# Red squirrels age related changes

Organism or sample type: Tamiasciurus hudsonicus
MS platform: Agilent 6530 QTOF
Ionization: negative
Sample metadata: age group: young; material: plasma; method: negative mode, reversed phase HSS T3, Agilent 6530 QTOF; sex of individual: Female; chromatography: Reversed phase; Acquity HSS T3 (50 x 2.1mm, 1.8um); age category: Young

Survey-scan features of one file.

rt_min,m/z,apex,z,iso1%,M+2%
1.02,167.020,7.3e4,1,7,2
1.02,115.004,3.2e4,1,4,-
1.02,209.007,2.0e4,-,-,-
1.02,147.027,1.4e4,-,-,-
1.02,205.035,1.1e4,1,12,-
1.05,191.019,7.4e4,1,7,-
1.09,171.008,1.1e4,1,8,50
1.09,157.012,9.3e3,-,-,-
1.10,135.031,8.0e4,1,7,-
1.22,128.035,1.1e5,1,7,-
1.22,372.105,8.5e3,1,20,8
1.25,119.036,2.8e4,1,6,-
1.25,966.001,2.4e4,1,21,3
1.25,955.971,1.3e4,1,21,36
1.25,115.003,1.5e4,1,5,-
1.29,151.026,9.2e4,1,7,1
1.34,117.019,1.2e5,1,5,-
1.34,180.066,8.9e4,1,9,2
1.34,424.136,1.4e4,1,24,6
1.34,383.122,8.9e3,1,22,-
1.34,73.030,8.8e3,1,6,-
1.34,248.054,8.6e3,1,14,-
1.35,279.039,1.0e5,1,10,32
1.35,361.091,1.2e4,1,17,-
1.36,209.012,1.3e4,-,-,-
1.39,243.062,3.0e4,1,13,-
1.39,289.068,2.2e4,1,13,-
1.40,333.094,1.0e4,1,14,-
1.40,189.040,1.1e4,1,13,-
1.49,160.998,8.5e3,-,-,-
1.52,161.045,3.2e4,1,9,-
1.53,215.037,1.2e4,-,-,-
1.54,103.040,3.4e4,1,5,-
1.54,229.069,1.3e4,1,12,-
1.55,171.027,1.3e4,-,-,-
1.55,160.842,1.1e4,-,-,-
1.58,253.092,1.4e4,1,10,-
1.59,245.061,8.9e3,-,-,-
1.61,207.087,1.5e4,1,11,-
1.61,198.074,1.0e4,1,13,-
